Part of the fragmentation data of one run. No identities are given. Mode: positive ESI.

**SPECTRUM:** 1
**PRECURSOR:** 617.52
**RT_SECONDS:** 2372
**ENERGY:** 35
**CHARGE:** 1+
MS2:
261.30 = 292;
317.39 = 209;
335.43 = 443;
337.38 = 532;
339.34 = 657;
373.37 = 219;
377.28 = 213;
431.51 = 255;
445.44 = 205;
449.34 = 236;
461.37 = 204;
491.42 = 510;
501.53 = 310;
505.38 = 700;
507.50 = 383;
519.47 = 755;
525.52 = 2185;
533.44 = 743;
543.49 = 1732;
547.38 = 467;
561.53 = 480;
581.53 = 606;
599.42 = 10000

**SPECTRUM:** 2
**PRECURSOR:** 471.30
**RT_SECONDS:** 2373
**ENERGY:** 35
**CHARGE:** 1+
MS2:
215.17 = 499;
217.23 = 2303;
218.24 = 496;
235.31 = 1981;
236.36 = 548;
241.24 = 589;
259.26 = 473;
271.30 = 538;
277.34 = 643;
289.30 = 642;
307.22 = 978;
309.32 = 10000;
310.29 = 1724;
319.19 = 733;
325.33 = 1254;
337.27 = 605;
343.31 = 1942;
351.30 = 613;
361.22 = 989;
379.25 = 1226;
393.37 = 513;
399.27 = 760;
417.28 = 4612;
418.32 = 1071;
435.27 = 4048;
436.32 = 743;
453.22 = 6724;
454.34 = 1428

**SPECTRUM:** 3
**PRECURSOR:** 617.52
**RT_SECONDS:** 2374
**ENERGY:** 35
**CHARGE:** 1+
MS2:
261.20 = 205;
263.16 = 209;
275.31 = 207;
335.40 = 350;
337.34 = 651;
339.28 = 602;
363.32 = 208;
417.43 = 222;
433.41 = 238;
491.46 = 475;
505.43 = 850;
507.50 = 321;
515.45 = 255;
519.48 = 807;
525.02 = 606;
525.63 = 1750;
533.52 = 598;
543.45 = 1302;
547.38 = 450;
559.59 = 300;
561.52 = 423;
581.61 = 341;
599.45 = 10000

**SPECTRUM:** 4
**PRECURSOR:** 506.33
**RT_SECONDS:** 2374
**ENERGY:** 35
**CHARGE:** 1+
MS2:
183.93 = 263;
193.36 = 231;
235.24 = 858;
282.13 = 225;
284.17 = 279;
309.15 = 555;
326.49 = 1339;
327.18 = 4792;
361.10 = 232;
362.50 = 518;
363.26 = 323;
364.23 = 475;
379.34 = 211;
380.56 = 244;
406.17 = 247;
413.42 = 372;
415.39 = 266;
425.23 = 206;
442.89 = 481;
446.16 = 289;
471.28 = 10000;
487.53 = 3269;
488.60 = 7500

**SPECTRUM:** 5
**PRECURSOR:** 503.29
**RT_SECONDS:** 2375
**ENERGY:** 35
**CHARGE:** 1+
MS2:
281.14 = 289;
361.24 = 10000;
485.28 = 643

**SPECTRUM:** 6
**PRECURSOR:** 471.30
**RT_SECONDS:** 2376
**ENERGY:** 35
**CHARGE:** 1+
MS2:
161.27 = 447;
183.10 = 442;
201.14 = 502;
215.14 = 681;
217.27 = 2529;
229.25 = 396;
233.15 = 588;
235.27 = 1921;
241.23 = 419;
247.33 = 388;
259.28 = 409;
277.25 = 521;
289.44 = 452;
301.18 = 513;
307.24 = 777;
309.28 = 10000;
319.31 = 588;
325.35 = 1515;
343.20 = 1877;
351.33 = 578;
361.34 = 1061;
379.29 = 834;
393.27 = 542;
399.39 = 637;
417.29 = 4248;
429.96 = 756;
435.38 = 4250;
453.22 = 7695

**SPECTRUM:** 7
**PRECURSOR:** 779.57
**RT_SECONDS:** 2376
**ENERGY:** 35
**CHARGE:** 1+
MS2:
288.08 = 310;
309.12 = 342;
337.17 = 288;
371.28 = 345;
389.19 = 274;
395.14 = 359;
399.22 = 282;
407.22 = 322;
481.16 = 1327;
486.54 = 356;
490.93 = 444;
517.58 = 419;
522.25 = 738;
553.13 = 285;
573.86 = 389;
599.45 = 323;
615.72 = 467;
617.50 = 10000;
619.12 = 311;
620.32 = 463;
638.37 = 844;
708.29 = 349;
725.45 = 857;
735.47 = 571;
743.45 = 3911;
746.51 = 279;
761.29 = 8159;
762.29 = 322

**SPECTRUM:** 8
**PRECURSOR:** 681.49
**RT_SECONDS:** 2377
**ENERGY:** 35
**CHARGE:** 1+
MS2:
277.09 = 981;
348.54 = 958;
353.14 = 844;
367.57 = 693;
420.42 = 785;
424.35 = 789;
425.53 = 1160;
427.21 = 789;
478.86 = 880;
480.03 = 1196;
497.49 = 1389;
498.95 = 1168;
499.64 = 1720;
500.65 = 1210;
511.48 = 866;
521.39 = 977;
542.71 = 1427;
567.41 = 800;
573.67 = 746;
585.49 = 896;
603.12 = 3884;
607.07 = 1047;
618.86 = 847;
637.95 = 784;
647.40 = 1346;
652.24 = 1148;
665.09 = 10000;
665.73 = 3140

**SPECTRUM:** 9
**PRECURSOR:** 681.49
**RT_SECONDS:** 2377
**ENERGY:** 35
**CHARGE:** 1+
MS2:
311.16 = 1858;
327.21 = 2338;
395.43 = 1865;
424.30 = 3721;
425.39 = 2700;
426.36 = 2351;
444.45 = 2069;
479.40 = 1765;
480.43 = 1672;
498.30 = 3164;
503.16 = 2097;
519.63 = 1801;
541.66 = 1880;
550.00 = 1721;
551.57 = 1844;
592.16 = 2319;
598.34 = 1991;
603.34 = 2646;
636.25 = 1766;
638.89 = 2754;
646.46 = 6523;
649.92 = 1907;
652.65 = 1835;
654.73 = 2162;
662.99 = 8149;
663.95 = 3870;
664.56 = 10000;
665.42 = 1980

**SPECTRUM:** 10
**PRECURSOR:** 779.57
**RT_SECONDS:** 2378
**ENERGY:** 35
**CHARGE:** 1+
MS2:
231.41 = 497;
337.15 = 410;
390.52 = 417;
407.40 = 742;
443.65 = 748;
481.48 = 420;
491.33 = 525;
499.46 = 407;
503.57 = 522;
561.60 = 559;
599.34 = 1493;
616.09 = 939;
617.01 = 1320;
617.66 = 10000;
620.70 = 1366;
638.18 = 880;
676.22 = 480;
681.84 = 842;
697.97 = 597;
707.63 = 1157;
713.18 = 482;
717.00 = 573;
725.59 = 723;
733.33 = 425;
743.39 = 3108;
756.78 = 704;
761.27 = 8716;
771.01 = 446

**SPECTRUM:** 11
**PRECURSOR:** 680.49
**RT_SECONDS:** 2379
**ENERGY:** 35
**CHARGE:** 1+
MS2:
286.38 = 2051;
328.65 = 1893;
363.93 = 1327;
372.08 = 1392;
424.24 = 1220;
425.37 = 1267;
426.41 = 1492;
441.72 = 1283;
443.46 = 1882;
452.82 = 1550;
479.50 = 3103;
496.42 = 1300;
497.29 = 2739;
498.54 = 4614;
510.80 = 1788;
519.59 = 2371;
532.79 = 1816;
552.35 = 2023;
566.49 = 1410;
582.20 = 1625;
619.45 = 2001;
620.63 = 1321;
636.37 = 1445;
646.26 = 4272;
652.90 = 1520;
663.59 = 6172;
664.30 = 10000;
673.07 = 2245

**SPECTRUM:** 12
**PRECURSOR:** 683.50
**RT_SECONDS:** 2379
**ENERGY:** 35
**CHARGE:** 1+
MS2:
218.23 = 1161;
261.12 = 1483;
295.34 = 1238;
351.76 = 1882;
423.31 = 1245;
424.24 = 2734;
425.24 = 5571;
426.18 = 5596;
439.52 = 1451;
468.97 = 1135;
480.19 = 2135;
496.48 = 1509;
497.48 = 1631;
498.39 = 4150;
499.46 = 2544;
501.31 = 2000;
509.99 = 1107;
513.32 = 1110;
521.52 = 1616;
549.54 = 1208;
565.95 = 1702;
567.21 = 1898;
569.32 = 1636;
603.30 = 6753;
622.79 = 1223;
647.31 = 3604;
665.03 = 10000;
665.74 = 2064

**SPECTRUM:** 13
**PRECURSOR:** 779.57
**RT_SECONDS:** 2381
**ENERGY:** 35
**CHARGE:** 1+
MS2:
337.28 = 474;
407.27 = 430;
463.58 = 400;
467.31 = 375;
481.31 = 1533;
523.33 = 591;
527.34 = 382;
531.60 = 373;
533.65 = 355;
615.74 = 676;
617.42 = 10000;
619.15 = 562;
620.55 = 748;
635.85 = 380;
638.56 = 1383;
655.76 = 340;
663.56 = 375;
698.25 = 1063;
725.69 = 881;
733.69 = 340;
735.24 = 427;
742.79 = 765;
743.49 = 1229;
747.55 = 524;
760.72 = 1049;
761.33 = 7349;
762.06 = 462;
769.94 = 459

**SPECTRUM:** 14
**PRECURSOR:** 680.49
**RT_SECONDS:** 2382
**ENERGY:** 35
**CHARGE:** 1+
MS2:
232.26 = 790;
314.43 = 901;
410.17 = 1067;
436.48 = 1337;
437.54 = 850;
442.19 = 1266;
467.75 = 1002;
478.20 = 1089;
479.41 = 1425;
496.38 = 1039;
497.50 = 2240;
498.35 = 1925;
537.21 = 928;
541.42 = 2239;
542.16 = 1077;
559.45 = 799;
560.57 = 1262;
565.85 = 2146;
612.15 = 2303;
623.07 = 984;
624.00 = 922;
630.52 = 1548;
636.35 = 2537;
645.27 = 1196;
650.17 = 1754;
664.09 = 10000;
666.58 = 1195;
672.78 = 974

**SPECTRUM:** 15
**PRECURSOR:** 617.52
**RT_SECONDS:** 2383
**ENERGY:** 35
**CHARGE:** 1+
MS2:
261.21 = 229;
317.27 = 250;
335.31 = 435;
337.38 = 764;
339.36 = 526;
359.30 = 249;
373.35 = 215;
387.37 = 270;
417.37 = 260;
431.46 = 226;
491.49 = 326;
505.50 = 800;
507.51 = 287;
515.51 = 228;
519.50 = 843;
524.98 = 337;
525.60 = 1633;
533.44 = 721;
543.46 = 1473;
547.56 = 324;
559.58 = 244;
561.46 = 487;
581.45 = 468;
599.45 = 10000

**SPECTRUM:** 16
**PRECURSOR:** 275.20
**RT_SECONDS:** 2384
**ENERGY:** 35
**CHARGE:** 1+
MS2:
93.16 = 328;
109.00 = 354;
115.08 = 711;
119.15 = 703;
121.07 = 376;
123.17 = 509;
133.01 = 419;
135.13 = 601;
137.04 = 1592;
139.09 = 280;
157.11 = 284;
159.09 = 408;
161.22 = 598;
173.22 = 1163;
175.22 = 355;
183.11 = 472;
187.17 = 564;
191.19 = 903;
197.22 = 458;
199.22 = 676;
201.26 = 1188;
213.24 = 698;
215.07 = 667;
217.18 = 1873;
219.03 = 428;
229.18 = 335;
239.22 = 2139;
257.14 = 10000

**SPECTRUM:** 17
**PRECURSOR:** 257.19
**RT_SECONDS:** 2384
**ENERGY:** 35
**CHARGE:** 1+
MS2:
95.11 = 799;
109.06 = 1233;
119.17 = 706;
121.06 = 5903;
133.14 = 688;
135.15 = 1570;
137.09 = 1305;
145.12 = 806;
149.16 = 933;
151.08 = 584;
157.12 = 1142;
159.18 = 1418;
161.20 = 847;
163.10 = 1113;
169.07 = 733;
171.17 = 577;
173.22 = 3281;
175.22 = 587;
183.22 = 1173;
187.13 = 1823;
197.16 = 1344;
199.15 = 7207;
201.10 = 2162;
211.23 = 558;
213.20 = 3630;
215.23 = 2385;
229.19 = 782;
239.19 = 10000

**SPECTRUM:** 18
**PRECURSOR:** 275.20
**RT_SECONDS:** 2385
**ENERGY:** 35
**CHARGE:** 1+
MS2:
95.12 = 224;
109.02 = 398;
115.13 = 487;
119.10 = 824;
121.14 = 324;
123.07 = 553;
133.10 = 633;
135.12 = 557;
137.12 = 1281;
157.07 = 265;
159.12 = 468;
161.13 = 419;
173.20 = 1440;
175.17 = 593;
183.13 = 524;
187.23 = 637;
191.19 = 662;
197.10 = 398;
199.22 = 883;
201.16 = 980;
213.25 = 1109;
215.11 = 459;
217.25 = 1282;
219.14 = 471;
229.17 = 280;
233.17 = 238;
239.24 = 2028;
257.24 = 10000

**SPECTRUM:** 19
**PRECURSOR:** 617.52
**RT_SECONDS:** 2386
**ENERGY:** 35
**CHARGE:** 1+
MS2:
261.22 = 289;
317.36 = 335;
335.29 = 517;
337.26 = 723;
339.29 = 545;
353.43 = 208;
363.32 = 294;
373.39 = 257;
403.32 = 243;
417.48 = 221;
431.46 = 251;
449.31 = 208;
491.46 = 550;
501.45 = 238;
505.44 = 774;
507.49 = 446;
515.49 = 219;
519.46 = 931;
524.86 = 315;
525.53 = 2075;
533.43 = 917;
543.59 = 1647;
547.48 = 369;
561.61 = 510;
581.30 = 363;
581.90 = 207;
599.00 = 1432;
599.62 = 10000

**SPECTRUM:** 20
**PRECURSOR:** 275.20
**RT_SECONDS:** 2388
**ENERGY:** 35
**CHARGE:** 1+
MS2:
109.05 = 417;
115.15 = 451;
119.13 = 1000;
121.13 = 360;
123.18 = 629;
133.09 = 760;
135.04 = 448;
137.06 = 981;
149.06 = 201;
157.19 = 401;
159.15 = 434;
161.17 = 314;
171.08 = 228;
173.18 = 1689;
175.13 = 497;
183.14 = 701;
187.19 = 717;
191.13 = 727;
197.14 = 385;
199.16 = 917;
201.16 = 806;
213.20 = 1270;
215.18 = 474;
217.14 = 1118;
219.08 = 432;
229.24 = 242;
239.19 = 2654;
257.18 = 10000

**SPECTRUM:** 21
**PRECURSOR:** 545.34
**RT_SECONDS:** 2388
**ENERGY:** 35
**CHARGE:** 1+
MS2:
184.09 = 6030;
185.06 = 10000;
526.61 = 5190;
527.42 = 8364

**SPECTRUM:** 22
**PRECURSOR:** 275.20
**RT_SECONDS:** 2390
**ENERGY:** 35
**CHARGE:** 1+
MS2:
109.12 = 397;
115.14 = 344;
119.12 = 1188;
121.04 = 250;
123.14 = 681;
133.18 = 643;
135.16 = 560;
137.13 = 639;
157.07 = 396;
159.11 = 504;
161.15 = 236;
173.15 = 1686;
175.21 = 600;
183.12 = 717;
187.26 = 723;
191.21 = 691;
197.15 = 459;
199.15 = 922;
201.13 = 604;
213.20 = 1234;
215.18 = 440;
217.24 = 844;
219.13 = 526;
239.24 = 2551;
257.14 = 10000

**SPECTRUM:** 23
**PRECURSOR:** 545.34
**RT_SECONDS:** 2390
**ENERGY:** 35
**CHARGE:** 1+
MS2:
184.08 = 6992;
185.11 = 10000;
526.37 = 4614;
527.38 = 9487

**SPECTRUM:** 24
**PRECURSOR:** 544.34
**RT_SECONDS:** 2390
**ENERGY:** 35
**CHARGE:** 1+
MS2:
184.10 = 10000;
526.37 = 7822

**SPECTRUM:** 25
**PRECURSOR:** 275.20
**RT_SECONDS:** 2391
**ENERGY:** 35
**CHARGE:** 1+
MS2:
95.06 = 245;
109.01 = 637;
115.16 = 207;
119.06 = 1859;
121.06 = 511;
123.14 = 1187;
133.11 = 1204;
135.13 = 770;
137.07 = 681;
157.06 = 390;
159.15 = 537;
171.13 = 240;
173.15 = 1619;
175.19 = 660;
183.22 = 829;
187.25 = 978;
191.22 = 451;
197.20 = 396;
199.22 = 1234;
201.21 = 776;
213.15 = 2002;
215.24 = 347;
217.20 = 496;
219.25 = 497;
239.22 = 3284;
257.10 = 10000;
258.24 = 441

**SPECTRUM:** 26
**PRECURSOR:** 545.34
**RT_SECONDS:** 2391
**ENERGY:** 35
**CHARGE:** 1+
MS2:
184.18 = 7925;
185.07 = 9126;
526.38 = 4919;
527.37 = 10000

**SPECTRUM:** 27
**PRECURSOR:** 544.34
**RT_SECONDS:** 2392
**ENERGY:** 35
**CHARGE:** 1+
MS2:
184.03 = 10000;
526.35 = 8125

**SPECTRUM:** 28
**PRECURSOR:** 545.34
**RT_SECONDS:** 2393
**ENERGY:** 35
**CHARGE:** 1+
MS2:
184.16 = 9365;
185.09 = 9380;
526.39 = 5737;
527.37 = 10000

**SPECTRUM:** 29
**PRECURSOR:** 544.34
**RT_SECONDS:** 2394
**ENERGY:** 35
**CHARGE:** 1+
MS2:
184.18 = 10000;
526.38 = 8379

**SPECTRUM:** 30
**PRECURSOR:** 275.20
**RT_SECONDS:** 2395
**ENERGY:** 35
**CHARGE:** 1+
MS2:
109.14 = 659;
115.24 = 403;
119.10 = 1912;
121.17 = 381;
123.09 = 1190;
133.09 = 963;
135.19 = 730;
137.20 = 680;
151.14 = 212;
157.21 = 517;
159.14 = 488;
171.27 = 292;
173.17 = 1831;
175.12 = 450;
183.23 = 793;
187.26 = 838;
191.20 = 391;
197.16 = 348;
199.21 = 975;
201.19 = 638;
213.16 = 1669;
215.23 = 432;
217.08 = 587;
219.15 = 783;
229.26 = 215;
239.16 = 3066;
257.17 = 10000;
258.24 = 410

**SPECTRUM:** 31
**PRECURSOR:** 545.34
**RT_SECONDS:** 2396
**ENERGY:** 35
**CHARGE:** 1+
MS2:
184.15 = 5742;
185.10 = 10000;
526.35 = 3054;
527.36 = 9707

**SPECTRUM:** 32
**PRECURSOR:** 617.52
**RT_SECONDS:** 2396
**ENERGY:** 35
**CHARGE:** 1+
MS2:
261.22 = 284;
335.29 = 374;
337.41 = 648;
339.30 = 538;
359.43 = 211;
373.45 = 271;
417.34 = 237;
419.47 = 203;
431.36 = 248;
447.44 = 252;
449.25 = 291;
491.49 = 412;
501.49 = 264;
505.44 = 713;
507.46 = 409;
519.47 = 753;
525.61 = 2137;
533.38 = 696;
543.52 = 1667;
547.53 = 380;
557.14 = 271;
559.55 = 271;
561.52 = 568;
581.48 = 471;
585.33 = 283;
599.51 = 10000

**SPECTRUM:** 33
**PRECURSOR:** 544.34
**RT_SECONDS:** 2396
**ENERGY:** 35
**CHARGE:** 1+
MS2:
184.12 = 10000;
526.33 = 7617

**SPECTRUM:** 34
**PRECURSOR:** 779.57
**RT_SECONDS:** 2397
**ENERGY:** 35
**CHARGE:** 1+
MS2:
309.68 = 244;
371.38 = 362;
403.32 = 292;
407.27 = 475;
463.08 = 263;
481.28 = 330;
499.12 = 313;
510.23 = 241;
575.30 = 420;
599.11 = 278;
614.88 = 369;
615.73 = 524;
617.45 = 10000;
620.33 = 397;
629.40 = 270;
637.38 = 397;
638.30 = 1211;
652.15 = 266;
681.48 = 369;
691.59 = 356;
698.32 = 451;
699.13 = 360;
713.50 = 299;
725.35 = 789;
740.11 = 249;
743.35 = 400;
761.38 = 5830;
769.88 = 286

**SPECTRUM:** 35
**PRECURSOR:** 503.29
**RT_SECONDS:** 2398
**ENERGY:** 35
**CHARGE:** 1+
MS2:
269.36 = 734;
287.28 = 685;
361.29 = 6597;
362.30 = 1406;
441.21 = 1212;
442.41 = 411;
459.08 = 350;
483.59 = 209;
484.56 = 2308;
485.20 = 10000;
486.15 = 1678

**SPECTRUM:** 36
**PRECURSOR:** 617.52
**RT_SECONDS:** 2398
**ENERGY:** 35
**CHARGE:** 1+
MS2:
261.21 = 238;
317.31 = 263;
335.37 = 357;
337.37 = 519;
339.38 = 522;
359.24 = 231;
387.41 = 203;
417.40 = 280;
491.49 = 338;
505.44 = 706;
507.44 = 407;
519.45 = 983;
525.58 = 1927;
533.43 = 597;
543.42 = 1602;
547.50 = 302;
557.28 = 230;
559.45 = 256;
561.51 = 547;
581.69 = 319;
585.26 = 276;
599.46 = 10000

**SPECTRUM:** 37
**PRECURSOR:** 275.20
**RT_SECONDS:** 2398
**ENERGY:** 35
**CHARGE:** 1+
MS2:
109.04 = 367;
115.17 = 1022;
119.06 = 1135;
121.13 = 323;
123.18 = 876;
133.16 = 656;
135.13 = 540;
137.07 = 424;
157.09 = 278;
159.13 = 569;
161.09 = 243;
169.16 = 206;
173.14 = 1595;
175.05 = 424;
183.12 = 857;
187.17 = 609;
191.18 = 565;
197.22 = 593;
199.15 = 706;
201.17 = 668;
213.18 = 1176;
215.24 = 461;
217.13 = 595;
219.23 = 518;
229.19 = 276;
233.32 = 221;
239.15 = 2673;
257.16 = 10000

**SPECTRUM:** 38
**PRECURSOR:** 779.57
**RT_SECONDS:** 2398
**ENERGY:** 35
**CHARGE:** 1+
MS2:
263.43 = 255;
303.57 = 323;
365.37 = 321;
371.33 = 342;
407.19 = 361;
445.40 = 289;
463.41 = 576;
481.29 = 773;
490.20 = 316;
529.49 = 251;
569.39 = 260;
585.44 = 356;
591.22 = 266;
613.39 = 283;
617.51 = 10000;
620.31 = 345;
625.44 = 387;
627.07 = 320;
638.48 = 473;
643.55 = 304;
698.47 = 300;
707.57 = 876;
725.13 = 917;
725.90 = 416;
735.33 = 432;
743.05 = 415;
743.67 = 2203;
761.32 = 8765

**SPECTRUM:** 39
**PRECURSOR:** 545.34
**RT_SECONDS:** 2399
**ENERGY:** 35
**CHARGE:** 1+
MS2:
184.09 = 3865;
185.13 = 9819;
526.62 = 2291;
527.41 = 10000

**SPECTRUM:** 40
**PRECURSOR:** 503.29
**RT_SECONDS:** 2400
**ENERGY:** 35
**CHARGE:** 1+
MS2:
269.30 = 715;
287.27 = 798;
331.36 = 288;
361.28 = 6187;
362.33 = 1027;
441.22 = 1014;
442.17 = 206;
459.08 = 317;
484.31 = 1284;
485.23 = 10000;
486.19 = 1454

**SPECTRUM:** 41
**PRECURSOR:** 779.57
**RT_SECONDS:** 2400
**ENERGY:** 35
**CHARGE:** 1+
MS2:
337.38 = 449;
343.49 = 285;
425.31 = 517;
463.44 = 571;
481.41 = 751;
501.33 = 324;
533.73 = 289;
581.32 = 415;
595.36 = 304;
616.94 = 1776;
617.55 = 10000;
618.22 = 432;
620.58 = 343;
622.42 = 390;
637.20 = 591;
638.11 = 658;
638.78 = 705;
652.00 = 492;
663.63 = 397;
690.56 = 522;
707.58 = 797;
724.94 = 705;
725.55 = 1012;
733.24 = 895;
743.54 = 1245;
749.68 = 352;
761.32 = 7563;
770.19 = 374

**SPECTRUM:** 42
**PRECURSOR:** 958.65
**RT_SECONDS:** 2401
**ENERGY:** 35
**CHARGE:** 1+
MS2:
324.65 = 499;
339.33 = 369;
367.58 = 642;
427.78 = 356;
494.78 = 650;
502.62 = 383;
599.38 = 1923;
617.47 = 10000;
623.11 = 350;
642.27 = 441;
650.37 = 503;
661.47 = 411;
691.79 = 544;
700.15 = 1014;
764.76 = 545;
770.84 = 654;
794.30 = 578;
796.01 = 418;
811.63 = 480;
814.26 = 372;
837.04 = 558;
840.51 = 588;
851.64 = 600;
877.34 = 1570;
879.03 = 460;
885.46 = 515;
928.25 = 579;
940.55 = 1956

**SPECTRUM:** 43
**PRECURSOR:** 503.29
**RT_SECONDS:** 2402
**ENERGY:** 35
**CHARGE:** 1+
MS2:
269.31 = 529;
287.24 = 613;
331.35 = 252;
361.31 = 6055;
362.27 = 1042;
440.66 = 235;
441.31 = 909;
459.13 = 227;
484.37 = 1792;
485.18 = 10000;
486.27 = 1173

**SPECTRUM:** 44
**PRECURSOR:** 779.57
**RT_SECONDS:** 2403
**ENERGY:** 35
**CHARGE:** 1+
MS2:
345.44 = 342;
372.69 = 235;
407.23 = 659;
443.61 = 231;
463.47 = 284;
481.37 = 276;
499.25 = 261;
595.56 = 235;
617.55 = 10000;
618.42 = 281;
619.44 = 253;
620.54 = 439;
637.58 = 482;
638.46 = 613;
642.91 = 212;
645.60 = 429;
687.42 = 479;
689.77 = 301;
698.09 = 485;
707.42 = 446;
725.51 = 639;
732.73 = 356;
734.50 = 312;
735.19 = 289;
743.50 = 1965;
747.38 = 408;
760.71 = 312;
761.37 = 7124

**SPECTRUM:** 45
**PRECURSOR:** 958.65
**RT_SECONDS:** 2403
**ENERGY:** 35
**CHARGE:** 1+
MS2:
277.26 = 826;
283.31 = 1232;
287.59 = 526;
311.36 = 1039;
336.17 = 956;
337.36 = 2734;
373.21 = 559;
421.27 = 581;
448.32 = 856;
514.73 = 561;
588.44 = 838;
599.53 = 3928;
617.59 = 10000;
634.45 = 805;
661.47 = 570;
682.72 = 663;
703.68 = 642;
717.19 = 1110;
761.44 = 1511;
769.37 = 703;
786.15 = 860;
794.39 = 1218;
796.39 = 1559;
833.15 = 561;
876.71 = 5908;
922.33 = 825;
940.38 = 2954;
941.56 = 642

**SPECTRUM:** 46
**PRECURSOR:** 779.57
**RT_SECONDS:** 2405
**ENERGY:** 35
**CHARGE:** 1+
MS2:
325.30 = 291;
379.28 = 281;
407.37 = 320;
425.20 = 417;
463.43 = 787;
481.22 = 719;
482.65 = 310;
498.97 = 729;
553.54 = 467;
581.49 = 323;
599.24 = 955;
615.57 = 486;
617.44 = 9321;
618.11 = 402;
620.38 = 349;
634.41 = 388;
638.30 = 744;
639.09 = 536;
644.24 = 368;
659.17 = 394;
695.60 = 371;
725.52 = 551;
733.30 = 326;
735.43 = 682;
743.38 = 1472;
760.52 = 515;
761.31 = 10000;
770.03 = 414

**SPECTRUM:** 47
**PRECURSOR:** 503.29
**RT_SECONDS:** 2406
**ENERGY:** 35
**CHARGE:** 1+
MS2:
269.25 = 556;
281.15 = 736;
287.28 = 654;
361.24 = 5288;
441.29 = 1136;
443.29 = 1611;
444.37 = 329;
459.37 = 290;
485.13 = 10000

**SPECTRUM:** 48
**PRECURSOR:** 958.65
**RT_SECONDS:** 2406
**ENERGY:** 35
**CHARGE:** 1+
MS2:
381.42 = 874;
385.55 = 853;
519.45 = 1034;
587.18 = 845;
599.64 = 6079;
617.49 = 10000;
639.25 = 1177;
646.97 = 976;
660.87 = 1873;
661.56 = 1672;
664.42 = 798;
673.55 = 966;
701.48 = 784;
716.74 = 2101;
725.58 = 846;
732.32 = 1396;
743.57 = 1019;
761.39 = 1465;
796.21 = 2396;
802.72 = 872;
842.27 = 1177;
852.20 = 883;
875.01 = 1383;
877.50 = 2438;
887.42 = 969;
899.55 = 1008;
940.32 = 2859;
941.26 = 1335

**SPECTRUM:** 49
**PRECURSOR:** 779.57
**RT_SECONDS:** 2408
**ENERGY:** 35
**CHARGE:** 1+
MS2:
293.21 = 358;
315.49 = 276;
337.50 = 616;
407.38 = 296;
431.26 = 374;
445.40 = 302;
452.45 = 560;
463.31 = 749;
481.32 = 805;
498.83 = 560;
615.57 = 474;
616.71 = 507;
617.56 = 10000;
618.99 = 336;
620.53 = 337;
673.30 = 296;
679.42 = 630;
680.08 = 302;
683.71 = 356;
697.62 = 335;
707.34 = 1040;
718.63 = 501;
719.64 = 635;
725.38 = 1047;
743.46 = 2551;
760.78 = 1497;
761.39 = 8291;
771.29 = 276

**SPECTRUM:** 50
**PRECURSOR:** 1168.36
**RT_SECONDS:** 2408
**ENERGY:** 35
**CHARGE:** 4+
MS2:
845.23 = 520;
930.49 = 594;
931.71 = 1509;
939.66 = 596;
1106.05 = 895;
1108.34 = 2236;
1110.01 = 933;
1129.74 = 680;
1136.61 = 569;
1137.54 = 529;
1217.60 = 608;
1227.15 = 1226;
1268.32 = 1002;
1275.07 = 510;
1280.65 = 541;
1301.10 = 739;
1305.13 = 752;
1364.59 = 728;
1394.95 = 3247;
1395.80 = 996;
1396.75 = 801;
1408.48 = 888;
1442.00 = 4785;
1445.31 = 659;
1479.86 = 10000;
1480.88 = 1207;
1503.08 = 599;
1912.47 = 1677

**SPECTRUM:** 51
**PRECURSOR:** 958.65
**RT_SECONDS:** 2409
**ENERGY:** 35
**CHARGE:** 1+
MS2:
309.92 = 680;
339.56 = 1383;
342.27 = 534;
354.17 = 409;
371.95 = 627;
399.41 = 1006;
409.35 = 409;
493.42 = 817;
526.43 = 1140;
599.28 = 2114;
617.53 = 10000;
632.70 = 1098;
643.50 = 605;
662.14 = 1140;
663.28 = 628;
707.67 = 895;
713.41 = 889;
721.19 = 433;
777.95 = 881;
829.29 = 413;
834.55 = 453;
844.67 = 1355;
877.18 = 1559;
925.47 = 425;
938.98 = 821;
940.53 = 3916;
941.93 = 448;
946.11 = 402

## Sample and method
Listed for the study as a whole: Physcomitrium patens, blank sample
Instrument: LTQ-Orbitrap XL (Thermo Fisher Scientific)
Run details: tissue: gametophore; strain: Gransden; organism: Physcomitrium patens; treatment: 15N treatment
Project: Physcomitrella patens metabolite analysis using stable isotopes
